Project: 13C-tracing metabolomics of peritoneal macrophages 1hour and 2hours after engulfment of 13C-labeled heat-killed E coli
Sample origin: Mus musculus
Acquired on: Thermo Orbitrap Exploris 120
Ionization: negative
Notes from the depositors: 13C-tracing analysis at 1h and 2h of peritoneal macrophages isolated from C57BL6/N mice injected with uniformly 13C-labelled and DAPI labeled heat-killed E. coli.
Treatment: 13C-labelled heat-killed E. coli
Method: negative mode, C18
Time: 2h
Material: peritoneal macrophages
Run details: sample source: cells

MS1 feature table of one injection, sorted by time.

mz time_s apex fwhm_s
738.629 177 7.7e4 2
680.473 177 7.4e4 2
367.247 177 2.8e5 8
97.328 177 1.2e5 4
650.306 177 7.6e4 2
365.245 177 2.4e5 4
160.937 177 2.0e5 6
389.296 177 1.6e5 5
369.268 178 5.7e5 2
126.905 178 1.2e5 12
611.330 178 1.1e5 5
112.999 178 9.6e4 5
291.066 178 9.6e4 9
443.269 178 8.5e4 4
682.547 178 7.9e4 4
242.176 178 1.6e5 2
445.256 178 1.1e5 4
389.287 178 1.0e5 3
147.019 178 9.1e4 7
169.834 178 1.5e5 5
830.567 178 1.1e5 10
763.511 178 1.0e5 4
538.396 178 8.8e4 6
285.083 178 8.6e4 2
790.538 178 8.0e4 2
681.543 178 2.0e5 5
796.563 178 1.2e5 2
794.528 178 1.2e5 2
817.535 178 1.1e5 3
214.859 178 1.1e5 3
519.258 178 1.0e5 3
185.075 178 8.4e4 2
365.232 178 7.5e4 3
268.059 178 7.3e4 3
469.309 179 3.1e5 2
573.485 179 2.0e5 3
509.330 179 1.8e5 9
899.601 179 1.6e5 5
278.055 179 1.6e5 2
518.281 179 1.2e5 8
824.648 179 1.1e5 8
836.544 179 9.4e4 5
587.322 179 9.3e4 4
529.297 179 9.0e4 5
845.649 179 8.9e4 3
699.516 179 8.7e4 5
83.025 179 4.7e5 2
759.509 179 1.4e5 12
471.306 179 1.3e5 1
178.913 179 1.2e5 12
89.024 179 1.2e5 19
835.534 179 9.7e4 4
727.548 179 8.3e4 3
768.552 179 9.2e4 2
457.275 179 9.1e4 3
850.470 179 9.0e4 4
458.261 179 8.0e4 4
495.318 180 4.2e5 3
138.890 180 3.8e5 4
730.628 180 3.4e5 3
146.997 180 2.9e5 4
344.170 180 1.9e5 4
762.508 180 1.7e5 8
349.073 180 1.4e5 5
714.508 180 1.3e5 8
547.235 180 1.2e5 5
144.041 180 1.2e5 6
825.581 180 1.1e5 5
807.603 180 9.9e4 2
501.230 180 9.1e4 10
65.059 180 5.3e5 3
279.047 180 4.6e5 59
301.239 180 3.8e5 2
509.386 180 3.1e5 5
355.158 180 2.9e5 2
160.937 180 2.1e5 3
271.287 180 2.0e5 2
65.170 180 1.7e5 3
533.456 180 1.6e5 2
663.506 180 1.5e5 2
315.254 180 1.3e5 4
173.046 180 8.7e4 3
417.341 180 6.0e5 4
369.268 180 5.8e5 4
91.317 180 2.9e5 3
420.153 180 2.6e5 17
313.192 180 2.3e5 4
160.911 180 1.9e5 3
574.478 180 1.7e5 4
789.591 180 1.5e5 3
376.130 180 1.4e5 2
194.906 180 1.3e5 3
667.312 180 1.1e5 2
398.258 180 9.0e4 4
525.357 180 8.7e4 4
277.057 180 8.2e4 8
91.567 180 7.7e4 10
731.436 180 3.5e5 23
123.902 180 3.4e5 32
516.284 180 3.1e5 8
509.386 180 3.0e5 2
374.132 180 2.8e5 2
127.341 180 1.7e5 8
573.323 180 1.4e5 4
897.813 180 1.3e5 2
496.321 180 1.0e5 3
666.318 180 9.0e4 5
740.521 180 7.8e4 9
561.438 181 2.6e5 4
159.942 181 1.9e5 8
793.558 181 1.1e5 5
565.245 181 1.0e5 4
138.896 181 9.0e4 4
96.020 181 8.8e4 2
158.950 181 8.3e4 2
588.528 181 1.5e5 1
72.993 181 1.4e5 11
797.557 181 1.3e5 5
556.317 181 1.1e5 2
822.439 181 8.7e4 3
572.482 181 4.8e5 6
740.539 181 8.7e4 3
285.083 181 8.1e4 5
82.972 181 7.2e4 2
659.379 181 2.9e5 16
526.378 181 1.3e5 2
799.551 181 1.3e5 7
336.966 181 8.2e4 4
768.531 182 1.4e5 6
351.230 182 8.4e4 2
248.973 182 1.8e5 4
127.341 182 1.6e5 2
411.288 182 1.4e5 6
680.473 182 1.1e5 2
229.067 182 9.5e4 2
255.088 182 9.4e4 1
248.582 182 1.5e5 13
537.489 182 1.2e5 2
575.248 182 1.1e5 5
755.641 182 2.3e5 2
160.937 182 2.3e5 1
315.254 182 9.8e4 4
812.543 182 7.5e4 2
377.237 183 6.6e5 2
91.317 183 2.7e5 10
148.994 183 1.1e5 6
112.015 183 1.1e5 9
850.648 183 1.1e5 4
443.356 183 9.3e4 2
202.082 183 8.9e4 2
339.207 183 1.1e5 1
587.453 183 9.5e4 1
97.328 183 8.4e4 5
501.248 183 8.1e4 6
126.965 183 6.3e5 50
365.253 183 5.1e5 6
180.034 183 1.3e5 10
389.325 183 1.3e5 4
338.237 183 9.1e4 2
734.436 183 8.7e4 2
519.258 183 8.3e4 2
141.924 183 8.0e4 1
369.268 184 6.1e5 12
464.315 184 5.6e5 11
729.563 184 7.6e4 5
705.578 184 7.4e4 5
130.957 184 4.0e5 27
389.293 184 1.9e5 8
309.174 184 1.2e5 10
365.238 184 1.2e5 9
793.558 184 9.7e4 5
842.628 184 9.4e4 6
465.308 184 8.7e4 9
199.007 184 7.5e4 5
465.318 184 1.7e5 8
474.388 184 1.1e5 4
777.563 184 1.1e5 5
457.275 184 7.8e4 5
407.060 185 1.1e5 3
458.261 185 1.0e5 4
392.317 185 9.8e4 14
822.438 185 1.0e5 5
761.534 185 8.9e4 4
443.232 185 7.5e4 2
844.644 185 2.3e5 11
629.368 185 1.9e5 12
591.343 185 1.3e5 2
754.551 185 9.8e4 2
565.244 185 9.7e4 5
445.256 185 8.9e4 6
764.523 185 8.6e4 3
773.634 185 7.3e4 5
389.326 185 1.4e5 3
448.187 185 1.1e5 5
144.041 185 9.8e4 12
484.331 185 8.4e4 4
682.547 185 8.2e4 6
536.406 185 8.1e4 3
343.241 186 1.7e5 2
151.874 186 1.4e5 15
547.235 186 9.4e4 12
343.181 186 7.4e4 1
156.866 186 2.0e5 9
149.995 186 1.6e5 19
761.582 186 1.1e5 2
91.816 186 1.0e5 3
845.648 186 1.0e5 5
587.323 186 9.1e4 8
255.088 186 9.0e4 7
174.840 186 8.3e4 2
723.517 186 5.4e5 31
307.264 186 4.5e5 2
483.328 186 2.8e5 28
160.868 186 2.0e5 2
649.519 186 1.9e5 1
660.381 186 1.6e5 1
127.341 186 1.5e5 4
611.384 186 1.3e5 5
850.469 186 1.3e5 13
160.943 186 1.2e5 5
513.303 186 1.1e5 5
637.560 186 1.0e5 2
445.248 186 7.1e4 4
797.556 187 1.7e5 6
727.548 187 9.2e4 3
941.611 187 7.8e4 2
366.251 187 7.5e4 3
389.295 187 1.4e5 4
613.560 187 9.5e4 5
115.004 187 9.3e4 4
367.246 187 2.7e5 14
187.098 187 1.3e5 17
365.294 187 1.3e5 7
687.579 187 1.0e5 5
617.483 187 9.5e4 3
395.275 187 9.1e4 2
383.257 187 8.6e4 10
199.007 187 8.0e4 1
97.328 187 8.0e4 9
812.544 187 7.5e4 1
116.926 188 3.4e5 5
125.900 188 1.5e5 8
511.334 188 1.3e5 9
650.305 188 1.2e5 8
481.313 188 7.8e4 4
365.284 188 1.9e5 2
767.521 188 8.2e4 6
488.271 188 2.8e5 4
591.333 188 2.0e5 1
665.317 188 1.7e5 8
402.142 188 1.1e5 7
699.479 188 8.1e4 4
370.269 188 7.4e4 2
273.075 188 2.6e5 31
298.156 188 1.2e5 12
645.131 188 1.2e5 2
806.584 188 1.0e5 6
147.019 188 1.0e5 2
82.972 188 9.5e4 5
112.999 189 1.1e5 14
411.234 189 1.0e5 12
121.016 189 9.3e4 4
168.989 189 8.5e4 9
307.195 189 7.6e4 4
834.529 189 7.1e4 4
157.863 189 2.6e5 14
681.551 189 2.5e5 3
435.164 189 1.6e5 12
366.222 189 1.2e5 6
268.059 189 1.2e5 4
623.215 189 9.9e4 2
740.520 189 9.9e4 3
443.229 189 8.5e4 1
590.338 190 7.1e5 67
269.249 190 3.1e5 3
154.869 190 2.7e5 9
669.298 190 2.7e5 39
365.245 190 2.5e5 12
509.330 190 2.2e5 31
794.528 190 1.4e5 7
521.219 190 1.2e5 2
740.539 190 1.1e5 5
91.816 190 1.0e5 4
284.268 190 9.9e4 8
739.633 190 9.8e4 2
599.544 190 9.3e4 3
538.397 190 9.2e4 6
795.552 190 8.8e4 8
341.137 190 8.3e4 3
588.359 190 7.7e4 2
202.082 190 7.2e4 1
156.945 190 3.9e5 51
509.386 190 3.3e5 4
535.402 190 1.8e5 2
329.288 190 1.4e5 10
458.261 190 1.1e5 4
824.647 190 1.0e5 6
173.046 190 1.0e5 4
812.543 190 1.0e5 3
141.936 190 9.7e4 11
315.254 190 8.6e4 5
185.075 190 8.1e4 4
172.843 190 7.4e4 2
514.358 190 4.3e5 53
647.306 190 4.2e5 9
127.341 190 1.6e5 8
575.248 190 1.2e5 6
501.248 190 1.1e5 2
831.568 190 1.0e5 6
513.302 190 8.2e4 2
443.230 190 7.9e4 2
847.564 190 7.4e4 3
80.975 190 1.7e5 10
293.176 190 9.5e4 2
529.297 190 8.6e4 7
277.058 190 8.1e4 2
343.177 191 2.4e5 7
289.070 191 2.1e5 22
365.285 191 1.8e5 5
121.030 191 1.1e5 7
423.145 191 1.1e5 13
137.024 191 9.6e4 7
329.153 191 8.9e4 3
349.073 191 1.4e5 3
381.240 191 7.4e4 3
822.438 191 7.3e4 2
179.910 191 3.0e5 12
337.018 191 9.7e4 7
687.579 191 9.9e4 4
425.071 191 9.4e4 3
365.280 192 5.1e5 35
344.170 192 2.7e5 8
348.095 192 1.1e5 2
481.115 192 1.1e5 23
396.296 192 8.7e4 5
83.025 192 2.6e5 2
698.513 192 2.4e5 21
114.949 192 2.3e5 21
422.150 192 1.5e5 4
534.354 192 1.2e5 5
523.341 192 8.0e4 4
797.555 192 7.3e4 2
158.912 192 1.5e5 9
256.236 192 9.8e4 2
739.633 192 7.9e4 3
516.956 192 9.2e4 10
650.306 192 9.0e4 5
137.899 192 7.7e4 2
699.516 193 1.3e5 9
791.403 193 1.3e5 2
365.290 193 1.2e5 4
836.544 193 9.7e4 4
753.548 193 9.5e4 2
631.365 193 8.4e4 6
126.905 193 9.5e4 13
160.937 194 1.9e5 2
417.322 194 1.1e5 2
178.067 194 8.2e4 5
135.897 194 7.1e4 2
444.262 194 1.3e5 5
778.574 194 8.1e4 2
599.544 194 1.9e5 3
740.538 194 9.9e4 6
733.434 195 1.8e5 7
411.234 195 1.2e5 12
407.266 195 9.3e4 2
327.180 195 8.7e4 4
471.274 195 8.5e4 3
306.201 195 8.4e4 2
180.034 195 7.9e4 5
280.047 195 7.1e4 3
509.386 195 2.7e5 2
417.172 195 2.0e5 6
178.913 195 1.3e5 3
88.004 195 1.1e5 4
513.303 195 1.1e5 4
725.532 195 8.4e4 7
812.543 195 7.2e4 2
796.562 195 1.5e5 5
398.258 195 9.1e4 4
782.565 195 7.8e4 4
277.058 195 7.1e4 6
169.834 195 1.1e5 2
705.575 196 1.1e5 4
820.563 196 8.7e4 6
336.966 196 8.6e4 8
511.334 196 1.3e5 7
138.896 196 9.2e4 5
91.816 196 8.9e4 4
734.436 196 8.4e4 2
174.840 196 8.1e4 4
144.041 196 7.7e4 4
714.427 196 1.1e5 4
852.613 196 8.0e4 4
407.061 197 1.0e5 14
657.460 197 7.5e4 3
733.612 197 7.1e4 2
202.997 197 8.7e4 3
587.323 197 7.3e4 2
433.167 197 3.0e5 9
